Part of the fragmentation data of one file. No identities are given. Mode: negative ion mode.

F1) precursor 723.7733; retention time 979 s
Mass RelativeIntensity
78.9586 118
96.9694 999
133.0348 105
176.9361 569
194.9473 734
216.9281 141
238.7549 122
318.8792 115
333.8180 114
398.3634 112

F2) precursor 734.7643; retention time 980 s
Mass RelativeIntensity
78.9586 154
96.9697 999
176.9360 139
194.9463 170
198.9192 101
216.9289 145
332.8815 81

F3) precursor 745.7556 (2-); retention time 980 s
Mass RelativeIntensity
134.8718 418
175.3621 483
176.9363 639
194.9468 596
198.9168 999
216.9287 753
259.1112 409
382.0663 465
649.3177 508
669.9370 483
810.6296 547
954.6202 700

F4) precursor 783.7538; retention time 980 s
Mass RelativeIntensity
62.0674 124
73.0535 151
78.9587 165
92.0161 135
96.9699 999
141.9225 150
176.9364 615
194.9464 327
198.9175 276
215.7809 156
216.9278 192
540.7446 157
580.6354 160

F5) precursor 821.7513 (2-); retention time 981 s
Mass RelativeIntensity
176.9357 645
194.9468 876
208.3837 132
216.9283 343
402.5564 176
576.8065 335
726.6910 267
744.7060 291
824.6669 220
860.6892 803
958.6684 999

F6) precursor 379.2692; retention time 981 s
Mass RelativeIntensity
139.0075 999
148.1419 507
258.9632 548
274.0622 547

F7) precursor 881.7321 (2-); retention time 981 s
Mass RelativeIntensity
176.9366 382
194.9471 983
198.9174 353
216.9280 212
332.3676 209
355.7936 210
587.7957 999
864.6573 320
958.6616 258
980.6524 439
1078.6389 354
1217.0305 289
1702.3776 338
1723.4255 335

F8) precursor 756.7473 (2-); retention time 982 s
Mass RelativeIntensity
111.5025 522
186.9493 600
216.9280 999
324.1905 622
605.1269 672
728.2520 649
750.2915 757
942.7274 641
988.6143 837
1205.9148 913

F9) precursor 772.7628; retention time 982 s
Mass RelativeIntensity
78.9589 88
96.9697 517
176.9358 263
194.9464 374
198.9196 67
420.8239 133
424.7975 367
442.8076 999
460.8178 691
478.8299 709
522.7783 250
540.7839 118
558.7943 244
576.8034 355

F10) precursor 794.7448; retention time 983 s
Mass RelativeIntensity
78.9587 257
96.9697 901
194.9477 204
198.9181 306
216.9283 751
424.7945 165
442.8078 235
464.7891 576
526.7457 909
544.7545 871
562.7690 999
580.7759 888
587.3608 183
598.7889 315

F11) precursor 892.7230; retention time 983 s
Mass RelativeIntensity
74.9683 140
96.9697 809
180.7969 160
194.9472 194
198.9183 249
205.8867 191
216.9290 278
319.2542 207
464.7906 346
526.7438 386
544.7530 405
562.7700 691
580.7787 392
598.7902 999

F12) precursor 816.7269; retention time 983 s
Mass RelativeIntensity
78.9589 341
96.9696 999
534.9369 245
548.7297 817
566.7386 435
602.7595 337

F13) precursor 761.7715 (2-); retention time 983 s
Mass RelativeIntensity
176.9361 882
194.9471 999
210.3233 114
323.2674 112
602.7608 121
686.6948 212
700.0110 116
704.7168 167
722.7153 201
724.8807 122
740.7238 407
820.6938 137
838.7076 635
1040.7330 111

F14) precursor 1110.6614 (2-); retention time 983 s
Mass RelativeIntensity
194.9456 99
584.7494 216
620.7708 171
654.7902 131
718.7482 999
1184.6864 163
1868.5159 198
2167.9824 176

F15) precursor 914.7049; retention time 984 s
Mass RelativeIntensity
96.9700 999
112.1255 177
194.9472 207
247.7222 178
360.0077 195
540.6971 247
566.7372 978
602.7608 434
620.7672 266
646.0741 225

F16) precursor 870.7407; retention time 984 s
Mass RelativeIntensity
96.9696 733
120.1048 151
162.8758 170
176.9368 272
194.9467 816
216.9271 238
328.6672 200
382.9731 209
442.8075 999
458.4766 193
460.8168 713
478.8282 809
576.8071 687
839.2357 196

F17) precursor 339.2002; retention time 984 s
Mass RelativeIntensity
63.0785 17
78.9589 23
96.9699 47
120.8779 20
200.9217 24
291.2216 22
302.8709 36
339.1999 999

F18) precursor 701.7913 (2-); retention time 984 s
Mass RelativeIntensity
96.9696 652
118.7234 96
144.1930 101
165.8507 102
176.9365 564
194.9467 999
212.9806 102
216.9292 207
620.7652 208
664.7186 135
718.7492 670
773.5728 121
1131.0261 113

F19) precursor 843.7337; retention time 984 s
Mass RelativeIntensity
78.9589 169
85.1099 188
96.9696 999
135.9767 193
216.9286 303

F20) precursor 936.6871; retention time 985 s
Mass RelativeIntensity
68.9634 417
96.9696 663
130.1327 466
284.3098 519
346.9423 531
358.3651 599
396.0241 568
409.8773 512
437.1339 516
650.6776 999
668.6913 986
686.6971 576
704.7158 585
733.0443 568

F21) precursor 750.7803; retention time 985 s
Mass RelativeIntensity
78.9586 80
96.9695 426
96.9755 72
121.1087 65
176.9360 276
194.9468 336
216.9293 294
380.7699 69
402.8169 141
404.2215 66
420.8256 558
438.8348 423
456.8477 999

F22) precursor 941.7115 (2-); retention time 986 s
Mass RelativeIntensity
176.9358 566
216.9296 322
456.7505 283
510.7434 297
589.7801 513
598.7817 569
647.7739 999
665.7621 341
742.3168 350
858.5181 286
966.6042 355
1100.6127 551
1297.9672 375
1517.2335 410

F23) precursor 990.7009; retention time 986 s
Mass RelativeIntensity
96.9693 289
216.9295 207
302.7702 193
544.7561 339
562.7614 300
580.7768 330
598.7899 999
664.8027 232

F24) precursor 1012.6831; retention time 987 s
Mass RelativeIntensity
96.9697 313
194.9467 235
266.8990 215
566.7423 334
584.7448 466
718.7493 999

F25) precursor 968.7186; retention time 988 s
Mass RelativeIntensity
176.9372 266
194.9450 216
308.3073 159
478.8286 260
540.1693 200
576.8054 999
734.1935 184
950.8947 253

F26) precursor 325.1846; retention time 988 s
Mass RelativeIntensity
57.0420 5
65.9951 6
183.0120 25
325.1849 999

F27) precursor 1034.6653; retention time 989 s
Mass RelativeIntensity
96.9694 749
114.0854 633
686.6937 973
704.7066 999

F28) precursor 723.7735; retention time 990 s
Mass RelativeIntensity
78.9588 160
96.9697 999
146.8617 112
176.9359 583
194.9463 457
216.9286 160
537.3582 110

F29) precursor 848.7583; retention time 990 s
Mass RelativeIntensity
96.9697 313
176.9367 283
194.9468 999
438.8381 409
449.6727 239
456.8448 457
528.4947 256
555.5210 254
718.8853 263
776.5923 281

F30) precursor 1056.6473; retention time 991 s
Mass RelativeIntensity
94.0309 776
96.9695 905
227.0935 711
369.2332 721
372.0000 773
820.2837 999
1019.4610 984

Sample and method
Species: Homo sapiens
Instrument: Thermo Q Exactive Orbitrap
This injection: strain: LNCaP AI; extract: butanol-methanol (1:1); method: negative polarity, reversed-phase C18; material: LNCaP AI cells; chromatography: Reversed phase; Acquity CSH C18 (100 x 2.1mm, 1.7um)
Dataset: THEM6-mediated lipid remodelling sustains stress resistance in cancer
Repository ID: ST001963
